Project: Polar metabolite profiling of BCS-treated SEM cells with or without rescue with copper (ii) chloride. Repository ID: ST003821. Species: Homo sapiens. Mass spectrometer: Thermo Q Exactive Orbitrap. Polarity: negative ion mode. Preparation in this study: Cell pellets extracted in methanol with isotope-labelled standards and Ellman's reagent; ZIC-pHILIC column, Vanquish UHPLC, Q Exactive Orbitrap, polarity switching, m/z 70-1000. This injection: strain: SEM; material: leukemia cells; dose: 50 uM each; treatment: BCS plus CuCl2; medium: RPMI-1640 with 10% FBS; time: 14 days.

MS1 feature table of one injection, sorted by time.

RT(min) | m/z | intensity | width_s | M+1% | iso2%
7.39 | 168.008 | 4.9e5 | 55 | - | -
7.39 | 273.976 | 3.1e5 | 3 | - | -
7.39 | 214.036 | 2.8e5 | 19 | - | -
7.39 | 626.955 | 2.6e5 | 34 | - | -
7.39 | 394.759 | 2.6e5 | 32 | - | -
7.39 | 185.082 | 2.0e5 | 59 | - | -
7.39 | 177.041 | 1.9e5 | 30 | - | -
7.39 | 233.982 | 1.5e5 | 4 | - | -
7.39 | 221.030 | 1.5e5 | 18 | - | -
7.39 | 343.967 | 1.3e5 | 33 | - | -
7.39 | 249.171 | 1.1e5 | 33 | - | -
7.39 | 242.981 | 1.1e5 | 5 | - | -
7.41 | 566.967 | 3.3e5 | 16 | 32 | -
7.42 | 232.051 | 1.7e6 | 12 | - | -
7.42 | 105.023 | 2.5e5 | 13 | - | -
7.42 | 183.030 | 1.5e5 | 52 | - | -
7.42 | 223.029 | 1.5e5 | 25 | - | -
7.42 | 201.982 | 1.4e5 | 19 | - | -
7.42 | 137.036 | 1.4e5 | 30 | - | -
7.42 | 201.113 | 1.4e5 | 12 | - | -
7.42 | 220.147 | 1.2e5 | 6 | - | -
7.44 | 165.019 | 5.3e5 | 65 | - | -
7.44 | 76.970 | 5.0e5 | 64 | - | -
7.44 | 149.046 | 3.9e5 | 21 | - | -
7.44 | 169.016 | 3.2e5 | 61 | - | -
7.44 | 207.997 | 2.6e5 | 19 | - | -
7.44 | 98.025 | 1.8e5 | 67 | - | -
7.44 | 125.991 | 1.7e5 | 16 | - | -
7.44 | 223.009 | 1.6e5 | 19 | - | -
7.44 | 133.087 | 1.1e5 | 6 | - | -
7.47 | 208.993 | 8.4e5 | 22 | - | -
7.47 | 237.125 | 3.0e5 | 50 | - | -
7.47 | 272.041 | 2.9e5 | 16 | - | -
7.47 | 294.179 | 2.0e5 | 62 | - | -
7.47 | 179.056 | 1.0e5 | 10 | - | -
7.49 | 166.054 | 1.4e6 | 56 | - | -
7.49 | 227.020 | 5.7e5 | 13 | 9 | -
7.49 | 286.970 | 4.5e5 | 22 | - | -
7.49 | 129.008 | 1.6e5 | 15 | - | -
7.49 | 304.049 | 1.3e5 | 12 | - | -
7.49 | 104.991 | 1.3e5 | 9 | - | -
7.49 | 494.970 | 1.1e5 | 33 | - | -
7.52 | 380.986 | 1.8e6 | 3 | - | -
7.52 | 220.035 | 1.7e6 | 3 | 24 | -
7.52 | 259.977 | 1.4e6 | 35 | - | -
7.52 | 228.013 | 1.3e6 | 3 | - | -
7.52 | 229.987 | 1.1e6 | 3 | - | -
7.52 | 230.010 | 1.0e6 | 3 | - | -
7.52 | 321.001 | 7.7e5 | 3 | - | -
7.52 | 277.037 | 7.7e5 | 3 | - | -
7.52 | 394.938 | 7.2e5 | 53 | - | -
7.52 | 416.947 | 6.3e5 | 41 | - | -
7.52 | 172.958 | 6.0e5 | 31 | - | -
7.52 | 122.991 | 4.9e5 | 50 | - | -
7.52 | 394.987 | 4.2e5 | 25 | - | -
7.52 | 261.042 | 3.5e5 | 3 | - | -
7.52 | 279.053 | 3.5e5 | 3 | - | -
7.52 | 305.033 | 3.4e5 | 18 | - | -
7.52 | 275.979 | 3.1e5 | 3 | - | -
7.52 | 394.931 | 2.5e5 | 7 | - | -
7.52 | 419.064 | 2.5e5 | 4 | - | -
7.52 | 321.985 | 2.5e5 | 4 | - | -
7.52 | 275.996 | 2.2e5 | 4 | - | -
7.52 | 100.986 | 2.2e5 | 47 | - | -
7.52 | 136.040 | 2.2e5 | 27 | - | -
7.52 | 303.974 | 2.0e5 | 4 | - | -
7.52 | 382.983 | 1.8e5 | 4 | - | -
7.52 | 232.925 | 1.8e5 | 5 | - | -
7.52 | 291.053 | 1.7e5 | 17 | - | -
7.52 | 238.979 | 1.7e5 | 7 | - | -
7.52 | 193.008 | 1.5e5 | 38 | - | -
7.52 | 169.098 | 1.4e5 | 41 | - | -
7.52 | 118.005 | 1.3e5 | 21 | - | -
7.52 | 394.748 | 1.3e5 | 10 | - | -
7.52 | 278.984 | 1.2e5 | 4 | - | -
7.52 | 231.990 | 1.2e5 | 5 | - | -
7.52 | 185.969 | 1.2e5 | 10 | - | -
7.52 | 331.048 | 1.2e5 | 4 | - | -
7.52 | 116.929 | 1.0e5 | 39 | - | -
7.54 | 345.083 | 3.4e5 | 20 | - | -
7.54 | 236.105 | 1.2e5 | 58 | - | -
7.54 | 261.150 | 1.3e5 | 51 | - | -
7.54 | 72.993 | 1.1e5 | 7 | - | -
7.57 | 285.974 | 1.4e5 | 21 | - | -
7.57 | 335.038 | 1.3e5 | 6 | - | -
7.59 | 91.022 | 1.8e6 | 64 | - | -
7.59 | 235.046 | 6.5e5 | 20 | - | -
7.59 | 189.091 | 3.5e5 | 16 | - | -
7.59 | 212.076 | 2.8e5 | 18 | - | -
7.59 | 187.073 | 2.7e5 | 13 | - | -
7.59 | 355.068 | 2.2e5 | 13 | 15 | -
7.59 | 141.019 | 1.9e5 | 33 | - | -
7.59 | 108.996 | 1.8e5 | 55 | - | -
7.59 | 202.049 | 1.5e5 | 13 | - | -
7.59 | 365.073 | 1.1e5 | 22 | - | -
7.59 | 152.035 | 1.0e5 | 12 | - | -
7.62 | 215.020 | 8.8e5 | 24 | - | -
7.62 | 356.999 | 3.9e5 | 43 | - | -
7.62 | 142.015 | 2.4e5 | 28 | - | -
7.62 | 170.008 | 2.1e5 | 59 | - | -
7.62 | 752.977 | 2.1e5 | 40 | - | -
7.62 | 139.051 | 1.7e5 | 12 | - | -
7.62 | 277.944 | 1.5e5 | 20 | - | -
7.62 | 102.020 | 1.3e5 | 15 | - | -
7.62 | 357.083 | 1.1e5 | 28 | - | -
7.62 | 204.088 | 1.1e5 | 9 | - | -
7.62 | 417.950 | 1.0e5 | 36 | - | -
7.62 | 301.998 | 1.0e5 | 13 | - | -
7.63 | 258.921 | 1.8e5 | 26 | - | -
7.64 | 317.052 | 7.0e5 | 19 | 14 | -
7.64 | 162.041 | 5.9e5 | 28 | - | -
7.64 | 313.021 | 2.0e5 | 10 | - | -
7.64 | 205.035 | 1.5e5 | 33 | - | -
7.64 | 395.000 | 1.5e5 | 13 | - | -
7.64 | 161.046 | 1.4e5 | 30 | - | -
7.64 | 112.986 | 1.2e5 | 31 | - | -
7.64 | 211.025 | 1.2e5 | 12 | - | -
7.64 | 151.996 | 1.2e5 | 7 | - | -
7.66 | 313.057 | 6.4e5 | 13 | 14 | -
7.66 | 387.058 | 3.3e5 | 21 | - | -
7.66 | 249.042 | 2.5e5 | 12 | - | -
7.66 | 154.947 | 2.0e5 | 28 | - | -
7.66 | 193.072 | 2.0e5 | 13 | - | -
7.66 | 198.954 | 1.9e5 | 28 | - | -
7.66 | 213.186 | 1.3e5 | 46 | - | -
7.68 | 323.062 | 1.0e6 | 26 | 13 | -
7.68 | 294.010 | 1.2e5 | 19 | - | -
7.69 | 784.156 | 3.3e5 | 10 | 32 | -
7.69 | 280.983 | 2.2e5 | 28 | - | -
7.69 | 215.067 | 1.6e5 | 21 | - | -
7.69 | 173.082 | 1.5e5 | 16 | - | -
7.69 | 293.069 | 1.4e5 | 13 | - | -
7.69 | 460.961 | 1.1e5 | 43 | - | -
7.69 | 375.057 | 1.0e5 | 22 | - | -
7.71 | 103.004 | 1.0e6 | 6 | - | -
7.71 | 185.057 | 4.0e5 | 22 | - | -
7.71 | 341.833 | 3.2e5 | 8 | - | -
7.71 | 160.025 | 1.4e5 | 25 | - | -
7.71 | 334.996 | 1.3e5 | 18 | - | -
7.71 | 169.850 | 1.3e5 | 6 | - | -
7.71 | 185.009 | 1.3e5 | 18 | - | -
7.71 | 154.015 | 1.2e5 | 25 | - | -
7.71 | 177.092 | 1.0e5 | 12 | - | -
7.73 | 371.987 | 1.4e5 | 17 | - | -
7.74 | 135.971 | 2.3e5 | 37 | - | -
7.74 | 78.919 | 1.3e5 | 10 | - | -
7.74 | 343.831 | 1.3e5 | 7 | - | -
7.74 | 167.852 | 1.1e5 | 7 | - | -
7.76 | 339.835 | 2.5e5 | 9 | - | -
7.76 | 335.037 | 2.4e5 | 6 | - | -
7.76 | 316.981 | 2.3e5 | 18 | - | -
7.76 | 151.997 | 2.1e5 | 12 | - | -
7.76 | 411.955 | 2.1e5 | 19 | - | -
7.76 | 80.917 | 1.9e5 | 12 | - | -
7.76 | 222.765 | 1.6e5 | 7 | - | -
7.79 | 95.980 | 4.4e5 | 62 | - | -
7.79 | 144.030 | 2.0e5 | 46 | - | -
7.79 | 224.763 | 1.6e5 | 7 | - | -
7.79 | 262.057 | 1.4e5 | 19 | - | -
7.79 | 325.998 | 1.1e5 | 19 | - | -
7.81 | 204.051 | 3.3e5 | 46 | - | -
7.81 | 163.113 | 2.0e5 | 59 | - | -
7.81 | 403.061 | 1.9e5 | 18 | - | -
7.81 | 287.964 | 1.2e5 | 9 | - | -
7.81 | 561.971 | 1.1e5 | 10 | 46 | -
7.84 | 343.068 | 4.2e5 | 14 | 17 | -
7.84 | 295.885 | 3.8e5 | 10 | - | -
7.84 | 297.883 | 2.8e5 | 10 | - | -
7.84 | 88.004 | 2.6e5 | 27 | - | -
7.84 | 323.079 | 2.3e5 | 12 | - | -
7.84 | 159.066 | 1.8e5 | 43 | - | -
7.84 | 349.090 | 1.5e5 | 7 | - | -
7.84 | 210.041 | 1.3e5 | 16 | - | -
7.84 | 253.093 | 1.1e5 | 10 | - | -
7.86 | 351.074 | 7.4e5 | 10 | - | -
7.86 | 531.968 | 5.2e5 | 9 | 29 | 41
7.86 | 507.035 | 1.3e5 | 11 | - | -
7.86 | 350.078 | 2.2e5 | 9 | - | -
7.86 | 243.486 | 2.1e5 | 7 | - | -
7.86 | 409.079 | 1.8e5 | 10 | - | -
7.86 | 123.902 | 1.6e5 | 10 | - | -
7.86 | 131.018 | 1.4e5 | 9 | - | -
7.86 | 343.980 | 1.4e5 | 9 | - | -
7.86 | 379.069 | 1.2e5 | 21 | - | -
7.86 | 124.018 | 1.1e5 | 6 | - | -
7.88 | 336.075 | 2.7e5 | 12 | - | -
7.88 | 421.080 | 1.5e5 | 15 | - | -
7.88 | 422.953 | 1.1e5 | 10 | - | -
7.89 | 389.073 | 1.0e6 | 21 | 18 | -
7.89 | 115.076 | 9.0e5 | 15 | - | -
7.89 | 344.977 | 7.1e5 | 12 | 12 | -
7.89 | 131.035 | 4.6e5 | 13 | - | -
7.89 | 247.994 | 2.8e5 | 9 | - | -
7.89 | 394.944 | 2.2e5 | 9 | - | -
7.89 | 362.986 | 2.1e5 | 12 | - | -
7.89 | 157.051 | 1.5e5 | 39 | - | -
7.89 | 244.985 | 1.5e5 | 13 | - | -
7.89 | 216.051 | 1.4e5 | 21 | - | -
7.89 | 127.076 | 1.4e5 | 9 | - | -
7.89 | 440.964 | 1.2e5 | 12 | - | -
